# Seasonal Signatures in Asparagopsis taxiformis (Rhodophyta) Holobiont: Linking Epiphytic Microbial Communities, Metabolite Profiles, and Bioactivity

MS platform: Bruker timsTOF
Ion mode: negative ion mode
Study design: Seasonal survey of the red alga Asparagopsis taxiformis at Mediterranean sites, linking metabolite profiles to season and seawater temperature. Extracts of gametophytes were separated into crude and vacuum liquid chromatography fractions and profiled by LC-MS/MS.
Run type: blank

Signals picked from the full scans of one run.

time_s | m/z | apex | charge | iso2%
17 | 255.2337 | 1.1e3 | - | -
18 | 280.8737 | 1.1e3 | - | -
19 | 264.9084 | 1.2e3 | - | -
21 | 264.9257 | 1.3e3 | - | -
23 | 116.9508 | 1.2e3 | - | -
24 | 174.9927 | 1.4e3 | - | -
32 | 204.9711 | 1.4e3 | - | -
34 | 470.8355 | 1.3e3 | - | -
34 | 426.8409 | 1.2e3 | - | -
39 | 306.8977 | 1.5e3 | - | -
40 | 117.9287 | 1.5e3 | - | -
41 | 308.8844 | 1.5e3 | - | -
42 | 361.8677 | 1.5e3 | - | -
43 | 386.8400 | 1.4e3 | - | -
43 | 280.8742 | 1.4e3 | - | -
43 | 116.9506 | 1.3e3 | - | -
43 | 341.8696 | 1.2e3 | - | -
51 | 388.8357 | 1.3e3 | - | -
64 | 244.9064 | 1.5e3 | - | -
66 | 198.9184 | 1.3e3 | - | -
67 | 142.9963 | 1.5e3 | - | -
69 | 306.8981 | 1.4e3 | - | -
69 | 440.8607 | 1.3e3 | - | -
69 | 255.2330 | 1.2e3 | - | -
70 | 204.9707 | 1.4e3 | - | -
72 | 364.8747 | 1.1e3 | - | -
104 | 235.9052 | 1.5e3 | - | -
105 | 306.8977 | 1.3e3 | - | -
108 | 262.9079 | 1.2e3 | - | -
108 | 174.9927 | 1.1e3 | - | -
109 | 264.9259 | 1.3e3 | - | -
122 | 306.8977 | 1.2e3 | - | -
124 | 204.9131 | 1.3e3 | - | -
126 | 350.8693 | 1.2e3 | - | -
132 | 174.9928 | 1.2e3 | - | -
134 | 204.9136 | 1.2e3 | - | -
137 | 162.9601 | 1.5e3 | - | -
138 | 264.9260 | 1.5e3 | - | -
139 | 142.9963 | 1.3e3 | - | -
140 | 264.9093 | 1.5e3 | - | -
